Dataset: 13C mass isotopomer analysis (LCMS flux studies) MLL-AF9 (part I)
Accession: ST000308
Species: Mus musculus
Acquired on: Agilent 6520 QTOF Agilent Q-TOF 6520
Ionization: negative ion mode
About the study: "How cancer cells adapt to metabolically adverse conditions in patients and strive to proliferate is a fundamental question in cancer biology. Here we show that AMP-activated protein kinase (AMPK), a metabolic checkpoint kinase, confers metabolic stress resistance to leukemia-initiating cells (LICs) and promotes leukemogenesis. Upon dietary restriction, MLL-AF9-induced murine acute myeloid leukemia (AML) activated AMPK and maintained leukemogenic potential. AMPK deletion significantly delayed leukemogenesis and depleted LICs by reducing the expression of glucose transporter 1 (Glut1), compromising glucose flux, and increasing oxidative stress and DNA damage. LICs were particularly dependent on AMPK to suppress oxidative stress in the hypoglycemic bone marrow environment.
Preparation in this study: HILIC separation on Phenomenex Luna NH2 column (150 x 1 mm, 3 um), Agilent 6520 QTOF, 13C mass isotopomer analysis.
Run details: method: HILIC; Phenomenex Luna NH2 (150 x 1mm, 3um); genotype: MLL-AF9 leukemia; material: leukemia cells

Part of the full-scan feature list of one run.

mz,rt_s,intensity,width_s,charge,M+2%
501.264,1068,2.0e3,82,-,-
499.278,1068,1.3e3,59,-,-
515.283,1069,2.5e3,225,-,-
261.050,1070,1.3e3,13,-,-
719.056,1071,3.1e3,11,2,-
718.805,1071,2.3e3,8,2,-
271.156,1071,2.1e3,66,-,-
958.742,1071,1.6e3,13,3,-
317.095,1072,1.6e3,39,-,-
390.128,1072,1.4e3,55,-,-
249.034,1073,3.4e3,13,-,-
327.036,1073,1.4e3,13,-,-
304.066,1073,1.2e3,26,-,-
329.920,1074,1.5e3,10,-,-
476.926,1074,1.3e3,11,-,-
440.949,1075,5.4e3,11,-,-
502.254,1075,1.4e3,137,-,-
424.978,1075,1.3e3,9,-,-
407.007,1076,5.8e3,10,-,-
442.954,1076,2.0e3,7,-,-
514.883,1076,1.8e3,11,-,-
443.958,1076,1.4e3,11,-,-
441.953,1077,2.9e3,10,-,-
141.016,1077,1.4e3,76,-,-
466.986,1078,2.7e3,12,-,-
541.933,1078,1.6e3,13,1,-
408.012,1079,2.9e3,15,1,-
561.949,1079,1.2e3,12,-,-
615.855,1079,1.2e3,12,-,-
503.992,1080,5.5e3,12,1,-
483.976,1080,4.8e3,11,1,65
521.935,1080,3.6e3,12,1,62
158.924,1080,2.8e3,11,-,-
347.074,1080,2.2e3,4,-,-
830.360,1080,1.7e3,14,3,-
891.004,1080,1.5e3,7,1,39
201.026,1080,1.2e3,29,-,-
346.055,1081,5.6e3,11,-,-
448.004,1081,5.2e3,13,1,17
853.051,1081,2.5e3,8,1,32
467.988,1081,2.1e3,12,-,-
595.865,1081,1.3e3,12,-,-
611.843,1082,2.0e3,12,1,93
664.322,1083,1.3e3,74,-,-
460.228,1086,1.4e3,167,-,-
503.272,1087,2.4e3,244,-,-
458.221,1087,1.3e3,65,-,-
360.143,1087,1.2e3,71,-,-
472.248,1088,2.6e3,107,-,-
529.288,1088,2.2e3,150,-,-
389.121,1088,1.7e3,71,-,-
331.104,1089,2.9e3,46,-,-
388.130,1089,2.5e3,159,-,-
533.174,1089,1.3e3,9,-,-
249.035,1090,3.9e3,147,-,-
110.899,1091,2.6e3,20,-,-
443.136,1091,1.7e3,9,-,-
283.263,1093,1.8e3,151,-,-
311.913,1094,1.3e3,11,-,-
255.234,1095,2.1e3,12,-,-
214.913,1096,1.7e3,41,-,-
327.032,1096,1.5e3,23,-,-
115.076,1097,1.5e3,34,-,-
380.905,1099,2.6e3,42,-,-
198.953,1099,1.5e3,64,-,-
271.156,1100,2.1e3,34,-,-
119.036,1100,1.7e3,10,-,-
261.058,1101,1.2e3,17,-,-
329.921,1104,2.3e3,58,-,-
347.089,1105,1.8e3,31,-,-
332.694,1105,1.4e3,6,-,-
311.910,1106,1.5e3,8,-,-
423.095,1106,1.4e3,10,-,-
331.107,1107,2.0e3,6,-,-
59.014,1107,1.7e3,121,-,-
329.095,1109,1.6e3,7,-,-
389.122,1109,1.6e3,20,-,-
288.067,1109,1.3e3,26,-,-
636.247,1109,1.3e3,74,-,-
304.064,1113,1.4e3,24,-,-
141.017,1114,1.5e3,25,-,-
446.233,1116,1.3e3,15,-,-
325.031,1117,3.0e3,87,-,-
522.030,1117,1.8e3,9,1,-
346.065,1117,1.4e3,13,-,-
207.069,1118,1.7e3,58,-,-
573.954,1118,1.6e3,11,1,80
808.117,1118,1.4e3,10,-,-
307.075,1118,1.3e3,14,-,-
465.079,1119,2.7e3,11,-,-
136.935,1119,2.3e3,138,-,-
108.901,1119,2.1e3,113,-,-
208.535,1119,1.9e3,9,-,-
503.024,1119,1.4e3,10,-,-
230.529,1120,4.9e3,9,2,-
358.154,1120,1.6e3,60,-,-
327.028,1120,1.5e3,18,-,-
330.080,1120,1.5e3,149,-,-
519.934,1120,1.4e3,12,-,-
484.045,1120,1.3e3,11,-,-
338.988,1121,5.1e3,12,1,-
340.995,1121,4.0e3,11,1,20
376.943,1121,2.2e3,10,-,-
444.238,1121,2.1e3,123,-,-
481.975,1122,3.4e3,9,-,-
112.896,1122,2.4e3,138,-,-
378.949,1122,1.8e3,10,-,-
317.096,1122,1.6e3,49,-,-
331.104,1123,2.3e3,34,-,-
666.586,1123,1.3e3,8,3,-
358.156,1124,1.5e3,12,-,-
423.094,1124,1.3e3,56,-,-
471.257,1124,1.3e3,33,-,-
997.012,1125,1.9e3,4,-,-
531.279,1125,1.3e3,25,-,-
489.274,1126,2.3e3,270,-,-
271.158,1127,1.7e3,22,-,-
488.273,1128,1.7e3,53,-,-
479.970,1128,1.4e3,9,-,-
143.107,1129,1.4e3,125,-,-
652.045,1130,2.1e3,11,1,-
347.088,1130,1.8e3,79,-,-
158.925,1131,2.3e3,12,-,-
547.952,1131,2.0e3,13,1,33
134.047,1131,1.9e3,11,-,-
346.062,1131,1.5e3,12,-,-
604.896,1131,1.5e3,12,-,-
327.033,1131,1.2e3,8,-,-
174.988,1131,1.2e3,31,-,-
527.964,1132,5.6e3,13,1,19
508.996,1132,5.2e3,12,-,-
581.901,1132,4.6e3,15,1,30
617.872,1132,4.5e3,14,1,60
146.866,1132,4.4e3,31,-,-
601.891,1132,4.1e3,14,1,77
579.909,1132,2.6e3,11,-,-
587.976,1132,2.4e3,12,1,-
192.957,1132,2.2e3,20,-,-
201.024,1132,2.1e3,21,-,-
655.830,1132,2.0e3,14,1,79
567.934,1132,1.8e3,13,1,-
128.896,1132,1.4e3,19,-,-
510.000,1133,3.5e3,14,-,-
144.869,1134,5.5e3,23,-,-
501.265,1134,1.8e3,97,-,-
148.863,1135,2.0e3,21,-,-
542.900,1135,1.3e3,7,-,-
485.970,1136,2.1e3,14,-,-
271.154,1136,1.7e3,10,-,-
486.973,1136,1.4e3,14,1,-
531.283,1136,1.2e3,78,-,-
520.916,1138,3.5e3,12,1,-
402.993,1138,1.4e3,15,-,-
487.280,1139,3.7e3,270,-,-
472.249,1139,2.2e3,114,-,-
513.295,1140,2.6e3,213,1,-
517.270,1140,1.5e3,30,1,-
358.155,1140,1.4e3,120,-,-
471.257,1140,1.4e3,88,-,-
458.221,1141,1.4e3,78,-,-
382.551,1141,1.2e3,14,-,-
766.104,1143,2.5e3,19,1,-
744.084,1146,5.1e3,9,1,-
331.102,1146,2.7e3,7,-,-
389.120,1146,1.4e3,21,-,-
415.177,1146,1.3e3,64,-,-
782.038,1147,2.4e3,10,1,-
371.535,1147,2.1e3,10,-,-
195.032,1147,1.4e3,78,-,-
261.056,1147,1.2e3,28,-,-
196.903,1148,1.6e3,20,-,-
248.042,1148,1.6e3,13,-,-
329.092,1149,1.8e3,94,-,-
332.695,1150,1.4e3,41,-,-
499.278,1151,1.2e3,88,-,-
110.898,1152,3.0e3,124,-,-
440.868,1152,1.3e3,6,-,-
197.807,1153,1.9e3,61,-,-
288.067,1153,1.2e3,41,-,-
311.909,1154,1.7e3,13,-,-
271.156,1155,1.9e3,117,-,-
344.031,1155,1.3e3,45,-,-
274.051,1158,2.7e3,81,-,-
214.914,1159,1.9e3,29,-,-
271.159,1160,1.7e3,11,-,-
444.240,1160,1.7e3,10,-,-
307.080,1161,1.5e3,16,-,-
805.986,1162,4.2e3,4,1,-
119.034,1162,3.2e3,99,-,-
388.133,1162,1.7e3,14,-,-
141.016,1162,1.7e3,11,-,-
997.017,1162,1.5e3,13,-,-
517.269,1162,1.4e3,22,-,-
389.121,1162,1.3e3,13,-,-
329.921,1163,3.1e3,46,-,-
515.285,1165,1.8e3,10,-,-
196.902,1165,1.5e3,75,-,-
304.062,1172,1.4e3,72,-,-
529.287,1176,2.1e3,119,-,-
423.091,1178,1.6e3,11,1,-
